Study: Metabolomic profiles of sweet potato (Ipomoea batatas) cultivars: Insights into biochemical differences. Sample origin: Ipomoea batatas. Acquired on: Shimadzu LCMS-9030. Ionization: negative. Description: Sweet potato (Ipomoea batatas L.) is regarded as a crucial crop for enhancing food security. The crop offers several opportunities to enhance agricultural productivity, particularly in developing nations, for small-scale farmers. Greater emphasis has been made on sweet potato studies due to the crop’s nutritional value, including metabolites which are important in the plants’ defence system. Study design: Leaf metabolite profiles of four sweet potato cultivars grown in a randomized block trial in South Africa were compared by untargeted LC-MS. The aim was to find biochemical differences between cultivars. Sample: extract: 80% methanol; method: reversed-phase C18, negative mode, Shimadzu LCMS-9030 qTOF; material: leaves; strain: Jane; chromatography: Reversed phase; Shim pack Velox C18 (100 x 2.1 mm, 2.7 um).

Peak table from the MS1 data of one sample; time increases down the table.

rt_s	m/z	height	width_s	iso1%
34	402.8322	1.4e3	1	-
34	296.8823	1.3e3	2	-
34	416.8203	1.1e3	2	-
34	514.8182	1.0e3	1	-
34	128.9589	3.1e3	2	-
34	401.0176	1.7e3	2	-
34	316.8735	1.3e3	1	-
34	462.1553	2.2e3	3	27
34	427.8535	1.9e3	2	-
34	173.1040	1.2e3	2	-
34	343.8916	1.1e3	1	-
34	259.9304	1.1e3	2	-
34	415.1461	3.6e3	3	-
34	545.1132	2.2e3	2	-
34	145.9493	1.8e3	2	-
35	220.0826	1.6e3	3	-
35	175.9684	1.2e3	3	-
35	555.0384	1.1e3	2	-
35	461.0478	3.3e3	2	22
35	455.0995	1.4e3	2	-
35	299.0983	3.3e3	4	12
35	253.0928	1.7e3	5	-
35	131.0346	1.2e3	2	-
36	488.0673	2.4e3	2	-
36	275.0172	1.7e3	1	-
36	113.0238	1.2e3	2	-
36	217.0300	3.5e3	5	-
36	162.9396	3.0e3	3	-
36	146.0455	2.3e3	6	-
36	446.1518	2.3e3	1	-
36	460.1676	1.8e3	1	-
36	473.1631	1.4e3	1	-
36	264.9888	1.1e3	2	-
36	447.1367	3.0e3	1	-
36	401.1304	1.3e3	2	-
36	488.1629	1.8e3	3	-
36	367.1051	1.7e3	1	-
36	289.0697	1.4e3	5	-
36	491.1600	1.2e3	1	-
36	607.2099	3.6e3	3	29
36	478.0380	2.2e3	4	-
36	451.0182	1.2e3	5	-
36	480.0346	1.1e3	4	-
36	445.1567	1.1e3	2	-
37	507.1576	2.8e3	3	26
37	316.0889	1.6e3	5	-
37	195.0504	1.3e3	4	-
37	165.0402	3.6e3	5	-
37	233.9657	1.1e3	5	-
37	337.0782	1.1e3	4	-
37	363.0343	2.2e3	3	-
37	267.0721	1.5e3	6	-
37	405.0594	1.3e3	3	-
37	365.0807	1.8e3	6	-
38	549.1681	1.2e3	3	-
38	475.1309	4.0e3	3	20
38	421.0396	2.1e3	4	28
38	237.0616	1.2e3	5	-
38	329.9272	1.8e3	7	-
38	245.0430	1.2e3	10	-
38	391.1060	3.2e3	3	20
38	430.8793	1.3e3	6	-
39	254.0517	3.2e3	5	16
39	379.1060	2.4e3	3	27
39	134.0172	2.1e3	5	-
39	254.0154	2.0e3	5	-
39	347.0230	1.2e3	1	-
39	453.1042	3.7e3	5	-
39	181.0714	1.9e3	5	-
39	672.0446	1.3e3	5	-
39	321.0633	1.1e3	3	-
39	291.0495	1.3e3	6	-
39	101.0240	1.0e3	10	-
39	239.0771	2.5e3	11	-
39	400.9539	1.2e3	8	-
39	332.0672	1.1e3	3	-
39	571.0929	2.7e3	14	22
40	427.0052	1.1e3	2	-
40	333.0622	4.2e3	5	17
40	129.0189	2.9e3	13	-
40	275.0218	1.9e3	5	-
40	112.0116	1.9e3	9	-
40	226.9967	1.3e3	4	-
40	452.9634	1.1e3	3	-
40	498.9151	1.1e3	8	-
40	219.0145	1.4e3	10	-
40	362.9975	4.2e3	9	17
40	547.0386	2.5e3	9	-
40	707.0193	1.3e3	6	-
40	496.9146	2.6e3	8	-
40	191.3982	1.2e3	5	-
40	682.9510	1.2e3	7	-
40	391.0692	1.2e3	7	-
40	764.8565	1.0e3	7	-
41	666.9639	1.2e3	3	-
41	174.0123	1.2e3	6	-
41	415.0055	1.2e3	9	-
41	291.9714	2.1e3	9	-
42	726.8988	1.5e3	7	-
42	191.2221	1.1e3	8	-
